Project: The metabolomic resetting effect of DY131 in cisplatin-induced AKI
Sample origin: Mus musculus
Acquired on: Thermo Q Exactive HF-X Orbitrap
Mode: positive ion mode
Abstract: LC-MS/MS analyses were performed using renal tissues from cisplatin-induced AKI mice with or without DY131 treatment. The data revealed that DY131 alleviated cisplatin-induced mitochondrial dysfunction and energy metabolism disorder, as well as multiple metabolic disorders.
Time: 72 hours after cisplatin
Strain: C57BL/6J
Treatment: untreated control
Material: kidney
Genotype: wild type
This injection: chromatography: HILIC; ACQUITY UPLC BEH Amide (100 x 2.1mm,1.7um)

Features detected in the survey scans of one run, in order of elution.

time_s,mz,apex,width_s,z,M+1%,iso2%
563,213.6,2.6e4,5,-,-,-
563,177.1,2.2e4,6,-,-,-
563,282.2,1.2e4,20,-,-,-
563,389.1,1.2e4,12,-,-,-
563,193.2,9.4e3,12,-,-,-
564,104.1,2.4e5,16,-,-,-
564,200.1,5.0e4,77,-,-,-
564,198.0,3.6e4,65,-,-,-
564,279.7,2.9e4,6,-,-,-
564,292.2,1.7e4,32,-,-,-
564,121.1,1.6e4,19,-,-,-
564,392.5,1.2e4,5,-,-,-
564,179.1,1.8e4,14,-,-,-
564,433.7,1.2e4,6,-,-,-
565,236.1,8.0e4,10,-,-,-
565,237.2,7.4e4,11,-,-,-
565,244.2,1.4e4,10,-,-,-
565,81.1,8.5e3,11,-,-,-
566,264.2,9.6e3,20,-,-,-
567,308.2,3.0e4,88,-,-,-
567,195.1,2.2e4,7,-,-,-
567,262.9,1.3e4,60,-,-,-
567,433.3,1.1e4,21,-,-,-
568,159.1,5.3e4,78,-,-,-
568,177.1,2.4e4,6,-,-,-
568,297.1,1.4e4,14,-,-,-
569,209.2,8.4e4,7,1,22,-
571,476.3,2.4e4,6,-,-,-
571,254.1,2.1e4,75,-,-,-
573,206.2,3.6e5,11,-,-,-
573,104.1,3.5e5,31,-,-,-
573,118.1,1.9e5,90,-,-,-
573,237.2,7.5e4,7,-,-,-
573,258.1,7.4e4,29,-,-,-
573,360.1,1.2e4,9,-,-,-
573,220.1,1.2e4,13,-,-,-
573,537.2,8.4e3,8,-,-,-
573,282.2,7.9e3,15,-,-,-
574,165.0,2.3e5,26,1,19,-
574,152.1,9.5e4,187,-,-,-
574,209.2,8.8e4,5,-,-,-
574,325.2,3.0e4,18,-,-,-
574,346.1,1.4e4,49,-,-,-
575,195.1,2.8e4,13,-,-,-
575,279.2,1.3e4,23,-,-,-
575,253.2,1.3e4,26,-,-,-
575,338.1,1.3e4,11,-,-,-
575,276.1,8.1e3,9,-,-,-
575,501.2,8.0e3,6,-,-,-
575,433.3,7.9e3,12,-,-,-
575,315.1,7.6e3,8,-,-,-
576,206.7,7.7e4,12,-,-,-
576,72.1,2.1e4,36,-,-,-
576,297.1,1.2e4,28,-,-,-
577,210.2,2.3e4,13,-,-,-
577,103.1,1.6e4,13,-,-,-
577,216.1,1.2e4,32,-,-,-
577,307.2,9.9e3,44,-,-,-
577,610.2,9.4e3,9,-,-,-
578,412.2,1.5e4,12,-,-,-
579,300.9,1.6e4,17,-,-,-
579,250.2,1.2e4,30,-,-,-
580,285.1,1.4e4,23,-,-,-
580,218.1,6.5e3,10,-,-,-
582,244.2,1.7e4,21,-,-,-
582,261.1,1.3e4,49,-,-,-
583,280.2,2.2e4,30,-,-,-
583,303.1,5.8e3,11,-,-,-
584,74.1,5.8e4,101,-,-,-
584,178.1,1.8e4,37,-,-,-
584,230.2,1.1e4,54,-,-,-
585,310.2,7.6e4,10,-,-,-
585,252.2,7.1e4,10,-,-,-
585,237.2,7.0e4,9,-,-,-
585,322.2,1.7e4,4,-,-,-
585,252.7,1.6e4,4,-,-,-
586,209.2,9.2e4,17,-,-,-
586,241.2,1.1e4,35,-,-,-
586,433.3,1.1e4,17,-,-,-
586,75.1,7.8e3,12,-,-,-
586,304.1,6.5e3,9,-,-,-
587,198.1,1.8e4,33,-,-,-
588,257.1,2.8e4,67,-,-,-
588,179.1,2.0e4,17,-,-,-
588,309.2,1.8e4,81,-,-,-
588,327.2,8.9e3,12,-,-,-
589,95.1,8.4e4,130,-,-,-
589,239.1,7.0e4,92,-,-,-
589,248.1,8.0e3,15,-,-,-
590,195.1,2.4e4,7,-,-,-
590,375.1,1.9e4,55,-,-,-
590,255.1,8.6e3,8,-,-,-
590,446.1,7.9e3,14,-,-,-
591,165.1,2.2e5,15,-,-,-
591,325.2,3.5e4,23,-,-,-
591,183.1,1.6e4,97,-,-,-
591,294.2,1.4e4,13,-,-,-
591,279.2,1.1e4,15,-,-,-
591,282.2,1.1e4,6,-,-,-
591,81.0,8.4e3,30,-,-,-
592,430.2,2.7e4,50,-,-,-
592,244.2,1.3e4,5,-,-,-
593,322.2,1.5e4,19,-,-,-
593,201.1,7.6e3,22,-,-,-
594,237.2,8.8e4,4,-,-,-
594,300.9,1.6e4,16,-,-,-
594,250.2,1.5e4,23,-,-,-
594,292.2,1.3e4,14,-,-,-
594,235.2,1.0e4,17,-,-,-
594,76.1,1.0e4,33,-,-,-
594,312.2,9.1e3,10,-,-,-
595,288.3,2.9e5,66,1,17,-
595,209.2,1.3e5,7,1,23,-
595,328.2,7.9e4,70,-,-,-
595,310.2,7.9e4,9,-,-,-
595,225.2,7.9e4,11,-,-,-
595,242.2,2.8e4,62,-,-,-
595,151.1,2.7e4,61,-,-,-
595,351.2,2.5e4,44,-,-,-
595,281.2,1.8e4,64,-,-,-
595,264.2,1.1e4,41,-,-,-
595,240.1,8.3e3,20,-,-,-
595,282.2,7.2e3,10,-,-,-
596,74.1,5.1e4,11,-,-,-
596,221.1,2.3e4,67,-,-,-
596,105.1,1.7e4,64,-,-,-
596,253.2,1.6e4,31,-,-,-
596,244.2,1.3e4,7,-,-,-
597,149.1,4.5e4,130,-,-,-
597,187.1,3.4e4,15,-,-,-
597,199.2,3.0e4,43,-,-,-
597,457.2,7.8e3,37,-,-,-
598,194.2,1.8e5,81,1,16,-
598,212.2,8.1e4,88,-,-,-
598,258.1,2.7e4,5,-,-,-
599,238.2,4.0e4,19,-,-,-
599,233.2,1.0e4,15,-,-,-
599,270.2,1.0e4,8,-,-,-
599,219.2,9.3e3,10,-,-,-
600,310.2,6.4e4,16,-,-,-
600,281.0,5.2e4,56,-,-,-
600,187.1,3.7e4,5,-,-,-
600,220.9,2.5e4,53,-,-,-
600,233.9,2.5e4,14,-,-,-
600,235.9,2.3e4,16,-,-,-
600,329.2,1.7e4,70,-,-,-
600,294.2,1.5e4,20,-,-,-
600,186.1,1.3e4,26,-,-,-
600,204.1,1.1e4,17,-,-,-
600,324.1,9.7e3,13,-,-,-
600,255.2,7.1e3,9,-,-,-
601,139.1,8.6e4,48,-,-,-
601,315.1,1.4e4,42,-,-,-
601,196.1,1.1e4,113,-,-,-
601,276.2,7.5e3,9,-,-,-
602,205.2,1.9e4,14,-,-,-
603,225.2,7.2e4,7,-,-,-
603,433.3,9.2e3,11,-,-,-
603,176.1,8.2e3,28,-,-,-
604,178.1,1.4e4,19,-,-,-
604,75.0,6.1e3,9,-,-,-
604,267.1,4.9e3,8,-,-,-
605,83.1,3.1e5,109,-,-,-
605,187.1,3.4e4,7,-,-,-
605,134.1,2.6e4,28,-,-,-
605,155.1,2.6e4,27,-,-,-
605,663.4,1.5e4,8,-,-,-
605,244.2,1.1e4,17,-,-,-
605,287.1,8.2e3,14,-,-,-
606,256.3,2.5e5,10,1,17,-
606,153.1,8.6e4,25,-,-,-
606,177.1,6.1e4,31,-,-,-
606,191.2,5.5e4,18,1,15,-
606,252.2,5.4e4,44,-,-,-
606,80.0,4.0e4,19,-,-,-
606,199.2,3.1e4,9,-,-,-
606,302.1,1.2e4,68,-,-,-
606,279.2,9.6e3,10,-,-,-
606,402.1,8.4e3,37,-,-,-
606,307.2,7.0e3,20,-,-,-
608,121.1,1.8e4,45,-,-,-
608,360.1,1.1e4,52,-,-,-
608,433.3,5.3e3,16,-,-,-
609,288.1,3.2e4,55,-,-,-
609,217.1,8.7e3,18,-,-,-
610,386.1,2.8e4,56,1,19,-
610,202.1,1.4e4,31,-,-,-
610,250.2,1.2e4,6,-,-,-
610,330.1,1.0e4,27,-,-,-
611,181.0,1.3e5,13,-,-,-
611,225.2,5.8e4,10,-,-,-
611,269.1,1.1e4,16,-,-,-
611,324.1,9.0e3,11,-,-,-
611,160.1,8.2e3,16,-,-,-
611,235.2,6.1e3,9,-,-,-
611,303.0,5.8e3,20,-,-,-
612,359.1,5.9e4,80,-,-,-
612,248.1,5.5e3,12,-,-,-
612,305.0,4.2e3,8,-,-,-
613,186.1,9.7e3,10,-,-,-
613,279.2,8.4e3,29,-,-,-
613,304.1,7.7e3,25,-,-,-
614,140.1,5.1e4,10,-,-,-
614,334.1,8.0e3,71,-,-,-
614,251.2,7.4e3,30,-,-,-
614,216.1,6.4e3,22,-,-,-
614,218.1,4.6e3,17,-,-,-
617,173.1,2.1e4,17,-,-,-
617,329.2,8.0e3,25,-,-,-
617,323.1,7.4e3,15,-,-,-
617,367.0,6.9e3,4,-,-,-
617,290.1,5.9e3,9,-,-,-
619,187.1,3.9e4,11,-,-,-
619,223.1,6.4e3,33,-,-,-
620,234.2,7.8e3,15,-,-,-
621,612.2,3.8e3,15,-,-,-
622,292.2,1.2e4,34,-,-,-
623,256.3,8.9e4,12,-,-,-
623,685.2,6.2e3,5,-,-,-
623,246.1,5.0e3,7,-,-,-
624,225.2,3.8e4,8,-,-,-
624,105.1,1.4e4,16,-,-,-
624,324.1,9.9e3,45,-,-,-
624,186.1,9.0e3,23,-,-,-
624,201.1,5.6e3,23,-,-,-
624,432.2,4.0e3,10,-,-,-
625,806.6,1.3e5,6,-,-,-
625,496.3,1.3e5,10,-,-,-
625,792.6,8.4e4,6,-,-,-
625,524.4,7.9e4,7,-,-,-
625,250.2,9.0e3,17,-,-,-
625,75.1,4.6e3,17,-,-,-
626,187.1,4.9e4,20,-,-,-
626,142.1,2.7e4,10,-,-,-
626,224.1,2.3e4,15,-,-,-
626,157.1,1.4e4,14,-,-,-
626,211.2,1.2e4,15,-,-,-
626,684.2,8.3e3,21,-,-,-
626,435.2,4.7e3,11,-,-,-
627,200.1,1.8e4,32,-,-,-
629,611.2,6.7e3,10,-,-,-
630,182.1,1.8e4,4,-,-,-
630,183.1,9.1e3,11,-,-,-
631,104.1,2.6e5,8,-,-,-
631,792.6,2.4e5,4,1,45,-
631,807.6,1.5e5,3,-,-,-
631,782.6,1.3e5,3,-,-,-
631,758.6,1.1e5,5,1,46,-
631,137.0,7.2e4,6,-,-,-
631,784.6,4.5e4,6,-,-,-
632,420.3,4.9e3,6,-,-,-
632,240.1,3.9e3,7,-,-,-
632,363.0,3.6e3,9,-,-,-
633,197.1,1.2e4,13,-,-,-
634,140.1,6.5e4,19,-,-,-
634,212.2,4.5e4,21,-,-,-
634,901.8,5.6e3,5,-,-,-
634,898.8,4.8e3,7,-,-,-
635,182.1,2.1e4,10,-,-,-
635,346.9,8.2e3,49,-,-,-
635,433.3,5.9e3,32,-,-,-
636,415.2,4.4e3,7,-,-,-
637,142.1,2.4e4,18,-,-,-
637,173.1,2.0e4,10,-,-,-
637,298.3,6.2e3,15,-,-,-
638,157.1,1.1e4,11,-,-,-
638,235.2,5.9e3,7,-,-,-
639,806.6,1.8e5,5,-,-,-
639,792.6,1.7e5,5,-,-,-
639,140.1,8.9e4,5,-,-,-
639,137.0,8.0e4,10,-,-,-
639,268.1,4.2e4,30,1,12,-
639,900.8,1.1e4,17,1,58,-
639,612.2,5.2e3,10,-,-,-
639,297.2,3.9e3,13,-,-,-
640,212.2,5.8e4,8,-,-,-
640,236.1,2.7e4,6,-,-,-
640,166.1,2.2e4,10,-,-,-
640,923.7,5.0e3,19,-,-,-
641,108.1,3.0e4,6,-,-,-
641,902.8,2.0e4,28,1,69,-
642,907.8,6.3e3,18,-,-,-
643,806.6,1.3e5,3,-,-,-
643,792.6,1.2e5,3,-,-,-
643,173.1,2.1e4,6,-,-,-
644,104.1,2.7e5,11,-,-,-
644,782.6,9.7e4,14,-,-,-
644,170.1,3.3e4,5,-,-,-
644,784.6,3.1e4,7,-,-,-
644,834.6,2.3e4,9,-,-,-
644,703.6,1.1e4,11,-,-,-
644,701.6,9.6e3,9,-,-,-
644,216.1,4.9e3,24,-,-,-
645,97.1,8.9e4,16,-,-,-
645,140.1,8.5e4,5,-,-,-
645,236.1,3.2e4,10,-,-,-
647,124.0,4.2e4,30,-,-,-
647,265.1,2.2e4,8,-,-,-
647,876.8,8.8e3,16,-,-,-
647,145.1,8.5e3,22,-,-,-
648,212.2,8.5e4,6,-,-,-
648,199.2,3.9e4,10,-,-,-
649,208.2,2.0e5,17,-,-,-
650,247.1,2.2e4,5,-,-,-
650,179.1,1.2e4,9,-,-,-
650,198.0,8.3e3,20,-,-,-
650,298.1,6.8e3,39,-,-,-
650,298.3,4.6e3,6,-,-,-
651,253.2,6.2e3,9,-,-,-
651,235.2,6.1e3,10,-,-,-
652,199.2,3.6e4,8,-,-,-
652,186.1,7.8e3,6,-,-,-
652,323.2,5.8e3,16,-,-,-
653,265.1,2.2e4,13,-,-,-
653,197.1,1.1e4,18,-,-,-
653,244.9,6.2e3,38,-,-,-
654,194.2,1.0e5,6,-,-,-
654,153.1,6.1e4,15,-,-,-
654,142.1,3.2e4,6,-,-,-
654,166.1,2.4e4,9,-,-,-
654,177.1,2.3e4,5,-,-,-
655,81.0,9.3e3,48,-,-,-
655,282.2,4.8e3,10,-,-,-
656,243.1,2.5e4,18,-,-,-
656,904.8,8.1e3,22,-,-,-
656,241.1,6.4e3,31,-,-,-
657,611.2,6.8e3,21,-,-,-
657,247.1,2.1e4,7,-,-,-
657,160.9,1.7e4,13,-,-,-
658,142.1,5.9e4,5,-,-,-
658,108.0,4.9e4,48,-,-,-
658,167.1,4.6e4,6,-,-,-
658,269.1,1.4e4,11,-,-,-
658,304.1,9.6e3,21,-,-,-
658,352.3,5.6e3,7,-,-,-
659,208.2,1.8e5,11,-,-,-
659,289.3,2.7e4,16,-,-,-
659,224.2,1.9e4,15,-,-,-
659,161.1,1.1e4,36,-,-,-
659,257.3,8.6e3,4,-,-,-
659,79.0,5.9e3,6,-,-,-
659,175.1,4.9e3,5,-,-,-
659,296.2,4.9e3,17,-,-,-
660,187.1,5.2e4,22,-,-,-
662,212.2,1.1e5,15,-,-,-
662,257.3,8.7e3,5,-,-,-
662,612.2,8.2e3,15,-,-,-
663,97.1,9.6e4,16,-,-,-
663,80.0,4.0e4,61,-,-,-
663,189.1,5.2e3,20,-,-,-
664,104.1,3.3e5,39,1,8,-
664,194.2,1.1e5,13,-,-,-
664,85.1,2.3e4,6,-,-,-
664,177.1,2.0e4,18,-,-,-
664,229.1,1.0e4,33,-,-,-
664,197.1,9.8e3,31,-,-,-
664,241.1,9.4e3,9,-,-,-
664,368.2,9.0e3,18,-,-,-
664,381.2,6.3e3,11,-,-,-
665,95.1,5.7e4,30,-,-,-
665,182.1,3.1e4,21,-,-,-
665,291.1,1.4e4,16,-,-,-
665,82.1,8.9e3,9,-,-,-
665,260.2,7.5e3,17,-,-,-
665,414.2,7.2e3,9,-,-,-
665,329.2,6.6e3,35,-,-,-
665,740.5,5.0e3,7,-,-,-
666,212.2,1.2e5,6,-,-,-
667,163.1,2.0e4,11,-,-,-
667,251.0,1.5e4,24,-,-,-
668,148.1,2.5e4,24,-,-,-
668,231.0,1.4e4,48,-,-,-
668,197.1,1.3e4,29,-,-,-
668,435.2,1.2e4,31,-,-,-
668,257.3,9.8e3,10,-,-,-
668,686.2,5.6e3,10,-,-,-
669,137.0,2.9e5,17,-,-,-
669,167.2,6.7e4,11,-,-,-
669,141.1,4.0e4,38,-,-,-
669,243.1,3.6e4,13,-,-,-
669,224.2,2.1e4,7,-,-,-
669,91.1,1.9e4,22,-,-,-
669,812.5,6.8e3,10,-,-,-
670,182.1,3.2e4,6,-,-,-
670,174.1,2.7e4,24,-,-,-
670,324.1,8.3e3,27,-,-,-
670,685.2,5.9e3,41,-,-,-
671,226.2,1.4e5,8,-,-,-
671,187.1,5.1e4,10,-,-,-
671,200.1,1.5e4,18,-,-,-
671,284.1,8.8e3,7,-,-,-
671,323.1,5.8e3,8,-,-,-
672,208.2,2.2e5,6,-,-,-
672,124.1,6.6e4,29,-,-,-
672,135.1,1.4e4,49,-,-,-
672,768.6,1.1e4,49,-,-,-
673,169.1,2.0e5,19,-,-,-
673,194.2,1.3e5,17,-,-,-
673,166.1,2.9e4,28,-,-,-
673,165.1,2.7e4,52,-,-,-
